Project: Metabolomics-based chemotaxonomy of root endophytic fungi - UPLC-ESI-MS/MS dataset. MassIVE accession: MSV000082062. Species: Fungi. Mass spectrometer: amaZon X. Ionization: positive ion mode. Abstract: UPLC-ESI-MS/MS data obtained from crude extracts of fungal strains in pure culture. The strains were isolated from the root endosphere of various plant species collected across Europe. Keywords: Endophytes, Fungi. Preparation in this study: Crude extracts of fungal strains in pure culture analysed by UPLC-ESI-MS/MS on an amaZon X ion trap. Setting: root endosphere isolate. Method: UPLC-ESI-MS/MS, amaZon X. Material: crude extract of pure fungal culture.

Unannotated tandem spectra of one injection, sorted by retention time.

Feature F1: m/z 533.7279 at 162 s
peak_mz, Height
470.0338, 541
471.0983, 415
472.0704, 999
473.0926, 322
474.1467, 619
475.1443, 370
514.0107, 320
515.0036, 838
516.0341, 774
517.0508, 511

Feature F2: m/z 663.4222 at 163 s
peak_mz, Height
495.2304, 181
551.2621, 798
552.2728, 269
569.6813, 68
607.2770, 999
608.3287, 534
615.8584, 79
616.0652, 88
616.9307, 88
617.9681, 75

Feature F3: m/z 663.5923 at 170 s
peak_mz, Height
454.0341, 111
456.0046, 79
466.0639, 154
495.2209, 182
551.2794, 656
552.2449, 210
607.2642, 999
608.2686, 480
615.8992, 70
643.8691, 136

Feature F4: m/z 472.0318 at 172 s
peak_mz, Height
393.0869, 216
407.0443, 716
408.0434, 222
424.9838, 191
426.0435, 211
438.0093, 365
452.0287, 450
453.0333, 999
454.0212, 819
455.0316, 338

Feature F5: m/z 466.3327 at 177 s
peak_mz, Height
278.9998, 622
389.0493, 999
390.0349, 282
404.0793, 900
405.0549, 289
407.0504, 439
422.0674, 996
433.0304, 370
437.0387, 256
448.0735, 308

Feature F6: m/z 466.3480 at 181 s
peak_mz, Height
279.0097, 531
389.0396, 999
390.0240, 247
404.0723, 892
405.1118, 277
407.0249, 417
422.0479, 802
423.0343, 369
433.0114, 434
437.1147, 274

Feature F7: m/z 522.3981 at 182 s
peak_mz, Height
422.0541, 999
423.0597, 222
436.0581, 120
446.0775, 127
447.0911, 202
448.0616, 142
464.0251, 376
465.0601, 776
466.0406, 255
476.0665, 106

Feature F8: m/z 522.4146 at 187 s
peak_mz, Height
422.0223, 964
422.9884, 297
436.0356, 231
447.0887, 276
464.0468, 757
465.0374, 980
466.0734, 255
504.0144, 999
504.9938, 536
506.1015, 312

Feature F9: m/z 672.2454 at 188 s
peak_mz, Height
448.0371, 71
464.0353, 153
465.1215, 76
466.0306, 999
467.0793, 290
625.8604, 55
626.8396, 86
653.0715, 80
654.2521, 402
655.3647, 94

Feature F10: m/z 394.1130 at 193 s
peak_mz, Height
204.9585, 63
262.0045, 84
274.0005, 160
291.9969, 177
336.0632, 151
375.0443, 68
376.0704, 387
377.0592, 227
379.0349, 999
380.0251, 181

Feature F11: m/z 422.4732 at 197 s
peak_mz, Height
376.0214, 23
378.0713, 58
393.1534, 22
394.0792, 999
395.0325, 245
396.0501, 331

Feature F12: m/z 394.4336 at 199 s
peak_mz, Height
268.2001, 149
323.1971, 126
338.0311, 182
365.1720, 147
376.0613, 999
377.0642, 350
378.0809, 919
378.9892, 645
380.0040, 126
381.0403, 181

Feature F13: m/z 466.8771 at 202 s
peak_mz, Height
259.0192, 22
413.0826, 100
414.1000, 34
415.1188, 28
430.0820, 999
431.0734, 413
432.0900, 770
448.0579, 270
449.0672, 104
450.0494, 171

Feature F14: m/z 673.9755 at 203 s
peak_mz, Height
430.0815, 319
431.0484, 90
432.0741, 141
433.0790, 75
448.0469, 95
450.0989, 59
466.0484, 999
467.0152, 281
468.0513, 471
469.0411, 102

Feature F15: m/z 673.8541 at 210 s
peak_mz, Height
430.0826, 302
431.1031, 77
432.1156, 85
448.0624, 102
449.0242, 55
466.0519, 999
467.0302, 249
468.0250, 330
469.0535, 54
655.4102, 40

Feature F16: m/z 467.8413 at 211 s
peak_mz, Height
413.0640, 37
415.0371, 61
430.0523, 999
431.0494, 285
432.0711, 350
433.0644, 131
448.0481, 541
449.0449, 207
450.0341, 196
450.9920, 104

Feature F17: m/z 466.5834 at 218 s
peak_mz, Height
410.0921, 93
420.1218, 43
422.0770, 32
423.0888, 35
430.0851, 86
431.0843, 34
432.1327, 76
448.0826, 999
449.0584, 304
450.0550, 337

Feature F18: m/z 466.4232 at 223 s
peak_mz, Height
406.0661, 38
410.0580, 111
420.0682, 42
421.0871, 41
423.0561, 44
424.0619, 181
430.0563, 49
448.0905, 999
449.0565, 413
450.0458, 197

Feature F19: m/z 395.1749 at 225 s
peak_mz, Height
130.9941, 106
207.0193, 146
268.0479, 88
336.0021, 497
336.9860, 102
376.0247, 588
377.0773, 272
378.0843, 175
379.0327, 999
380.0547, 265

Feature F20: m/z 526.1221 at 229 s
peak_mz, Height
465.0469, 354
466.0629, 715
467.0489, 407
478.1053, 351
480.1084, 999
496.0683, 442
507.0680, 362
508.0510, 749
509.1637, 365
510.0830, 519

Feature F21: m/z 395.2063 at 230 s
peak_mz, Height
269.0928, 253
274.0607, 220
303.9973, 260
352.0397, 224
366.0688, 240
376.0173, 999
377.0968, 732
378.0787, 428
379.0355, 904
380.0647, 373

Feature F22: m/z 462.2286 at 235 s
peak_mz, Height
274.9670, 300
406.0645, 57
416.0290, 305
417.0495, 115
434.0488, 316
435.0845, 72
444.0294, 999
445.0325, 377
445.9764, 71
446.9995, 235

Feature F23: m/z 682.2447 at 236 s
peak_mz, Height
460.0380, 730
461.0262, 201
474.0408, 178
478.0431, 999
479.0308, 360
480.0605, 79
646.0117, 164
647.0670, 82
663.9799, 217
665.0067, 109

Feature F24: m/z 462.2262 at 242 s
peak_mz, Height
274.9855, 290
416.0497, 224
417.0612, 62
429.0217, 62
434.0779, 274
444.0323, 999
445.0486, 333
446.0444, 127
446.9753, 222
447.9857, 68

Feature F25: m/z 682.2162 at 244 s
peak_mz, Height
460.0323, 481
461.9965, 179
478.0160, 999
479.0013, 393
492.0027, 416
492.9937, 269
493.9778, 201
645.9916, 173
663.9814, 338
664.9549, 222

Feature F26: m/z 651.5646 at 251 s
peak_mz, Height
447.0451, 57
460.0400, 71
462.0053, 999
463.0349, 228
587.0350, 62
589.0867, 200
615.0760, 58
632.0007, 79
633.1051, 74
634.0095, 122

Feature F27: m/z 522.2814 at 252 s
peak_mz, Height
462.0681, 619
463.0496, 241
464.0547, 162
475.0794, 196
480.0197, 526
481.0013, 178
492.0435, 223
503.2052, 723
504.0205, 999
505.0358, 306

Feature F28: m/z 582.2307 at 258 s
peak_mz, Height
488.0814, 250
506.1088, 163
516.0789, 174
524.0741, 999
525.0510, 276
534.0955, 338
535.0062, 180
546.0704, 205
564.0770, 487
565.0089, 218

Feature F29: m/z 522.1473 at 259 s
peak_mz, Height
462.0345, 465
463.0303, 141
475.0777, 155
479.9954, 532
481.0226, 146
486.0511, 112
492.0596, 150
503.0942, 101
504.0447, 999
505.0312, 285

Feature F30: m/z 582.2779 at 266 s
peak_mz, Height
524.0813, 983
524.9967, 301
534.0437, 942
535.0409, 444
546.0934, 408
547.0802, 269
563.0463, 521
564.0399, 999
564.9940, 814
566.0615, 300

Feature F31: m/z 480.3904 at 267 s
peak_mz, Height
420.1123, 374
422.1114, 239
434.0666, 415
435.0859, 224
449.9771, 256
452.0582, 396
461.0735, 453
462.0775, 999
463.0594, 759
464.0500, 230

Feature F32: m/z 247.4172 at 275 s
peak_mz, Height
139.0877, 174
161.1248, 80
173.1100, 112
187.0771, 95
191.0667, 112
201.1036, 265
205.0627, 138
219.1074, 219
229.0873, 999
230.0663, 78

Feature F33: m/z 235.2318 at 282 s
peak_mz, Height
111.1252, 133
147.1242, 143
161.1011, 192
177.0537, 324
187.0559, 99
191.0285, 306
205.1748, 128
207.1419, 120
217.0563, 999
218.0356, 166

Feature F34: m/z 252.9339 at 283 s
peak_mz, Height
161.1848, 42
175.1350, 61
177.1186, 160
191.1263, 44
205.1229, 145
215.0900, 64
217.1376, 168
233.1118, 432
234.1297, 68
235.1430, 999

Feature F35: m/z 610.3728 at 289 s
peak_mz, Height
331.9878, 27
407.0108, 21
463.0532, 116
464.0448, 35
536.1283, 65
537.0253, 999
537.9805, 309
538.9431, 74

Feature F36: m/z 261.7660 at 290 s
peak_mz, Height
191.0953, 117
205.0728, 176
215.1027, 187
216.0904, 32
217.0514, 387
218.0697, 40
225.1157, 33
235.0566, 36
243.0705, 999
244.0627, 134

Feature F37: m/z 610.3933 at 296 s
peak_mz, Height
493.0570, 354
522.0283, 946
523.0416, 423
536.9842, 946
537.9870, 297
548.9897, 299
565.9858, 999
566.9755, 580
591.9782, 341
592.9232, 339

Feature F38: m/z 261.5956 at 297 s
peak_mz, Height
175.1167, 37
215.0798, 129
217.0684, 817
218.1159, 71
219.0312, 397
220.0147, 55
233.1042, 103
243.0459, 999
244.0313, 131
245.0338, 44

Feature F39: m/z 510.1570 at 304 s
peak_mz, Height
305.0643, 64
466.0565, 57
467.0788, 44
473.0557, 57
474.1283, 34
482.0262, 37
491.0926, 139
492.1331, 173
493.0479, 999
494.0620, 326

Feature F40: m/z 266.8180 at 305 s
peak_mz, Height
171.1209, 178
175.1428, 199
187.1463, 282
189.1426, 291
203.0999, 509
213.0922, 192
221.0754, 331
231.1122, 577
247.0730, 655
249.1040, 999

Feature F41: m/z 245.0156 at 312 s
peak_mz, Height
147.1374, 41
161.0770, 69
173.1047, 54
175.1404, 86
187.0979, 47
189.1425, 269
199.1169, 95
215.0376, 130
217.0751, 999
218.0672, 129

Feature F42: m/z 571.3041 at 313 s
peak_mz, Height
290.9873, 227
508.1141, 219
512.0734, 454
513.0429, 290
535.1003, 395
540.0955, 334
552.1202, 744
553.1036, 999
554.0729, 438
555.1367, 318

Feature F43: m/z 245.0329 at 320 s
peak_mz, Height
135.1457, 43
147.0663, 40
161.1132, 169
171.1173, 37
189.1198, 290
190.1378, 37
199.1179, 46
215.0686, 40
217.1009, 999
218.1401, 83

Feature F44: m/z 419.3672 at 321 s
peak_mz, Height
307.1043, 31
324.1243, 50
325.0731, 28
362.1408, 168
363.0639, 999
364.0762, 196
365.1078, 31
399.0015, 52
400.0112, 41
401.0939, 40

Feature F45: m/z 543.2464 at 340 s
peak_mz, Height
448.0743, 88
463.0685, 403
464.0622, 199
499.0782, 106
506.9988, 140
508.0294, 138
524.0853, 81
525.0389, 999
526.0215, 366
527.0305, 133

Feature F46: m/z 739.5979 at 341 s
peak_mz, Height
448.0907, 114
456.0754, 84
457.0349, 82
489.0559, 406
490.0913, 196
541.0284, 120
543.0422, 999
720.1057, 184
721.1020, 84
723.0201, 86

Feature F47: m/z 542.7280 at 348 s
peak_mz, Height
277.1529, 87
289.0948, 168
400.9706, 45
457.0770, 92
463.0091, 65
497.0944, 105
523.0288, 999
524.0292, 369
525.0436, 252
526.0469, 108

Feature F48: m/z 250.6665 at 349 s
peak_mz, Height
147.1507, 130
175.1376, 181
203.1577, 387
205.1339, 216
215.1076, 134
221.1095, 682
222.1358, 131
231.1217, 999
232.1226, 213
233.1171, 199

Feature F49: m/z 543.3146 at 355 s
peak_mz, Height
324.9837, 999
325.9765, 220
401.0073, 71
457.0476, 300
498.9986, 103
514.9968, 56
524.0974, 46
524.9933, 212
526.0295, 58
527.0206, 102

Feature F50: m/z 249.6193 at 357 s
peak_mz, Height
147.0961, 110
175.1410, 215
203.1454, 285
205.0540, 999
206.0720, 139
215.1283, 129
221.0999, 703
231.0787, 981
232.0892, 129
233.1076, 388

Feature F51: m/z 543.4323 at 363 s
peak_mz, Height
324.9785, 477
326.0244, 101
499.0231, 129
507.0472, 133
524.1160, 166
525.0226, 999
525.4690, 188
526.0083, 480
526.4192, 118
527.0482, 380

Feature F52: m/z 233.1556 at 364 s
peak_mz, Height
105.1238, 144
119.1203, 75
147.1255, 204
157.1153, 80
165.0733, 181
173.1118, 557
175.0911, 999
176.1187, 77
187.1509, 289
215.1127, 613

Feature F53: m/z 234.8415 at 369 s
peak_mz, Height
123.1117, 120
137.1351, 76
147.0963, 250
161.1004, 343
163.1425, 60
175.1293, 361
189.1549, 247
199.1331, 187
217.1244, 999
218.1133, 124

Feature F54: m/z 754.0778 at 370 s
peak_mz, Height
404.9908, 467
674.0309, 386
689.9781, 447
690.9935, 899
691.9979, 645
692.9806, 540
718.0003, 472
733.9946, 446
735.9474, 999
736.9487, 423

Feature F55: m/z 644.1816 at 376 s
peak_mz, Height
598.9307, 115
599.8832, 999
600.9414, 282
601.8517, 177
614.9362, 155
615.9476, 742
616.9221, 260
625.9370, 361
626.9058, 482
627.9074, 282

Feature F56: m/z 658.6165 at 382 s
peak_mz, Height
262.0806, 206
369.2718, 282
397.3088, 239
431.1814, 365
499.2508, 309
516.2570, 624
544.2812, 857
639.9095, 231
640.2812, 999
641.3419, 676

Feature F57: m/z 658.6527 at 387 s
peak_mz, Height
369.2695, 172
431.1586, 260
499.2390, 145
516.2535, 186
544.2556, 543
545.2430, 155
639.9769, 240
640.3195, 999
641.2488, 342
641.9999, 126

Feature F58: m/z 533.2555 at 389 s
peak_mz, Height
285.0327, 282
453.0591, 317
471.0488, 452
486.1272, 405
487.0402, 245
489.0151, 295
497.0293, 634
515.0012, 999
516.0154, 392
517.0328, 377

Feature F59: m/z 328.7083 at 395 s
peak_mz, Height
249.1496, 63
266.2350, 72
274.3197, 86
280.2595, 53
292.2631, 492
293.1721, 150
310.2508, 999
311.2575, 335
312.2138, 87
313.1225, 85

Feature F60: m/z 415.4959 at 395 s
peak_mz, Height
134.1390, 61
199.1360, 37
219.0997, 122
238.1481, 97
302.1215, 311
303.1114, 56
304.1206, 999
312.1274, 202
313.1176, 56
396.1477, 52
